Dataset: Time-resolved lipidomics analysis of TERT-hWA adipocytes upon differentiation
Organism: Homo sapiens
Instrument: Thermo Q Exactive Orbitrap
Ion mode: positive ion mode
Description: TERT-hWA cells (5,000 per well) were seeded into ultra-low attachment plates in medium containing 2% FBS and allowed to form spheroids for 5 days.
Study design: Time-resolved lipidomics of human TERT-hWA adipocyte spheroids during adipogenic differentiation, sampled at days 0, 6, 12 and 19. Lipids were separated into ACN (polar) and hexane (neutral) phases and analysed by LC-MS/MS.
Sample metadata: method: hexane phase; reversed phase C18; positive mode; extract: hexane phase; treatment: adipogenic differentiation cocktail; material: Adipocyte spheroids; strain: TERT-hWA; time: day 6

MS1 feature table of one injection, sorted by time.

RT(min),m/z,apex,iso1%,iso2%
6.68,375.0669,3.1e4,-,-
6.72,357.3841,6.7e4,-,-
6.77,493.3507,1.2e5,24,-
6.77,508.4577,7.8e4,-,-
6.77,373.1398,4.4e4,-,-
6.77,251.1641,4.2e4,-,-
6.77,444.2877,3.9e4,-,-
6.77,338.7968,2.3e4,-,-
6.81,360.3241,1.2e5,-,-
6.81,253.1800,9.2e4,-,-
6.81,288.2173,4.3e4,-,-
6.81,327.3455,4.0e4,-,-
6.81,414.3125,2.6e4,-,-
6.85,517.3320,1.3e5,-,-
6.85,595.3762,7.9e4,-,-
6.85,402.8249,7.6e4,-,-
6.85,536.8034,6.0e4,-,-
6.85,509.3252,4.7e4,-,-
6.85,370.1292,3.0e4,-,-
6.85,352.2487,2.7e4,-,-
6.90,488.3953,1.3e5,30,-
6.90,516.4267,1.3e5,42,-
6.90,392.7959,3.8e4,-,-
6.90,460.7836,2.9e4,-,-
6.90,264.8527,2.8e4,-,-
6.94,891.3560,2.5e5,64,-
6.94,886.4006,2.5e5,56,-
6.94,326.3420,1.6e5,-,-
6.94,869.3735,1.5e5,-,-
6.94,464.4315,8.9e4,-,-
6.94,361.8562,2.8e4,-,-
6.99,479.3537,1.1e5,-,-
6.99,467.3139,8.9e4,-,-
6.99,580.2287,8.7e4,54,-
6.99,371.1013,3.9e4,-,-
6.99,336.2385,2.3e4,-,-
7.03,612.1641,2.3e5,49,36
7.03,490.3895,1.5e5,33,-
7.03,426.8422,7.0e4,-,-
7.03,504.8605,5.0e4,-,-
7.08,445.3319,1.2e5,30,-
7.08,804.2642,1.1e5,76,-
7.08,541.2957,7.5e4,-,-
7.08,586.3539,4.9e4,-,-
7.08,483.2886,3.7e4,-,-
7.08,377.3265,3.4e4,-,-
7.08,332.9158,2.8e4,-,-
7.08,320.2072,2.5e4,-,-
7.12,436.8711,7.8e4,-,-
7.12,448.4002,5.0e4,-,-
7.12,759.5022,3.9e4,-,-
7.12,630.8055,2.8e4,-,-
7.16,1159.6858,1.3e5,93,-
7.16,420.4053,1.2e5,-,-
7.16,1138.7565,1.2e5,57,-
7.16,564.3678,6.9e4,-,-
7.16,439.8721,3.7e4,-,-
7.16,674.7747,3.3e4,-,-
7.21,432.3267,2.1e5,-,-
7.21,901.6527,5.5e4,-,-
7.21,557.4454,2.8e4,-,-
7.25,469.3021,8.1e4,-,-
7.25,258.1703,3.2e4,-,-
7.25,740.7652,2.7e4,-,-
7.30,521.4402,1.3e5,-,-
7.30,447.3218,1.1e5,-,-
7.30,910.7132,7.2e4,-,-
7.30,537.3174,6.8e4,-,-
7.30,549.3366,6.0e4,-,-
7.30,594.3950,3.6e4,-,-
7.30,270.9779,3.0e4,-,-
7.34,859.6063,1.8e5,59,-
7.34,666.4287,1.7e5,-,-
7.34,694.4600,1.6e5,52,-
7.34,931.6431,1.4e5,60,36
7.34,492.3679,1.3e5,-,-
7.34,492.4634,5.6e4,-,-
7.34,276.1194,5.2e4,-,-
7.34,439.3581,4.8e4,-,-
7.34,349.2375,4.4e4,-,-
7.34,292.8637,4.3e4,-,-
7.34,887.6381,4.0e4,-,-
7.34,608.4153,3.9e4,-,-
7.34,282.2281,3.9e4,-,-
7.34,747.4813,3.3e4,-,-
7.34,280.1753,3.2e4,-,-
7.34,350.8223,3.1e4,-,-
7.39,366.3732,2.4e5,-,-
7.39,376.3788,9.7e4,-,-
7.39,447.3735,8.7e4,-,-
7.39,289.1800,8.6e4,-,-
7.39,492.4353,7.5e4,-,-
7.39,447.3058,4.7e4,-,-
7.39,603.4242,4.0e4,-,-
7.39,492.8849,3.8e4,-,-
7.39,334.2227,3.5e4,-,-
7.39,274.1649,3.0e4,-,-
7.43,459.2539,1.7e5,-,-
7.43,420.2901,1.5e5,-,-
7.43,359.3521,3.8e4,-,-
7.43,258.2068,3.5e4,-,-
7.43,303.2897,3.0e4,-,-
7.43,281.1653,2.5e4,-,-
7.48,435.3266,8.8e4,-,-
7.48,469.3645,8.4e4,-,-
7.48,672.4998,4.8e4,-,-
7.48,256.8507,3.6e4,-,-
7.48,295.2120,3.1e4,-,-
7.48,640.8323,2.9e4,-,-
7.48,460.7836,2.5e4,-,-
7.52,421.3104,2.4e5,-,-
7.52,300.8957,1.5e5,-,-
7.52,266.1966,5.0e4,-,-
7.52,304.3003,4.2e4,-,-
7.52,317.3054,3.3e4,-,-
7.52,319.2250,2.4e4,-,-
7.57,444.4055,2.4e5,25,-
7.57,427.3794,1.7e5,-,-
7.57,724.5070,9.0e4,51,-
7.57,696.4757,7.0e4,-,-
7.57,286.2380,4.3e4,-,-
7.57,318.2280,3.0e4,-,-
7.57,400.9036,3.0e4,-,-
7.57,302.2328,2.9e4,-,-
7.61,393.2877,4.8e4,-,-
7.61,414.8684,3.5e4,-,-
7.61,615.4883,3.0e4,-,-
7.61,316.2486,2.7e4,-,-
7.66,929.6850,2.3e5,62,21
7.66,307.1905,1.9e5,-,-
7.66,649.4023,1.9e5,-,-
7.66,340.3576,1.8e5,-,-
7.66,893.6859,8.0e4,-,-
7.66,493.3704,7.3e4,-,-
7.66,911.7171,4.8e4,-,-
7.66,388.2548,4.7e4,-,-
7.66,563.4867,3.7e4,-,-
7.66,476.9065,3.5e4,-,-
7.66,587.3707,3.3e4,-,-
7.66,348.3477,3.3e4,-,-
7.66,305.2524,2.9e4,-,-
7.66,524.3727,2.9e4,-,-
7.66,266.1391,2.7e4,-,-
7.66,278.2693,2.7e4,-,-
7.70,426.3136,2.1e5,-,-
7.70,606.7878,4.8e4,-,-
7.70,460.3065,4.6e4,-,-
7.70,442.3902,3.7e4,-,-
7.70,299.2584,3.4e4,-,-
7.70,552.7895,2.9e4,-,-
7.70,557.4460,2.7e4,-,-
7.70,436.4001,2.6e4,-,-
7.75,452.3374,3.1e4,-,-
7.75,381.3415,2.7e4,-,-
7.79,463.3194,1.3e5,34,-
7.79,563.8222,4.0e4,-,-
7.79,316.2123,3.8e4,-,-
7.79,450.3224,3.7e4,-,-
7.79,281.2111,3.2e4,-,-
7.79,943.7006,3.2e4,-,-
7.79,630.8062,3.1e4,-,-
7.79,873.6225,3.0e4,-,-
7.84,562.4840,6.7e4,62,-
7.84,448.4368,6.3e4,-,-
7.84,315.1782,2.9e4,-,-
7.84,285.2429,2.6e4,-,-
7.88,448.2745,1.2e5,-,-
7.88,496.3796,8.9e4,-,-
7.88,352.3577,6.7e4,-,-
7.93,558.3589,1.7e5,-,-
7.93,461.3064,1.7e5,34,-
7.93,535.2828,1.1e5,-,-
7.93,410.3187,1.0e5,-,-
7.93,361.8563,2.3e4,-,-
7.97,434.3062,1.2e5,-,-
7.97,604.4371,7.9e4,-,-
7.97,648.1947,6.4e4,54,-
7.97,271.2271,2.7e4,-,-
7.97,313.1622,2.7e4,-,-
7.97,319.2847,2.3e4,-,-
8.02,358.2509,2.4e5,-,-
8.02,592.5522,5.5e4,-,-
8.02,286.2018,3.0e4,-,-
8.06,544.4582,1.7e5,35,-
8.06,677.4340,9.9e4,-,-
8.06,572.3829,4.4e4,-,-
8.06,535.4004,2.6e4,-,-
8.06,886.7697,2.5e4,-,-
8.11,516.4270,2.5e5,35,-
8.11,722.4920,2.1e5,48,-
8.11,521.3824,1.9e5,34,-
8.11,537.3564,6.4e4,-,-
8.15,686.1833,1.5e5,66,48
8.15,393.3396,1.0e5,-,-
8.15,754.5055,8.7e4,-,-
8.15,359.2411,2.5e4,-,-
8.19,490.3934,2.1e5,30,-
8.19,467.3175,2.0e5,25,-
8.19,445.3357,4.9e4,-,-
8.19,256.8510,3.7e4,-,-
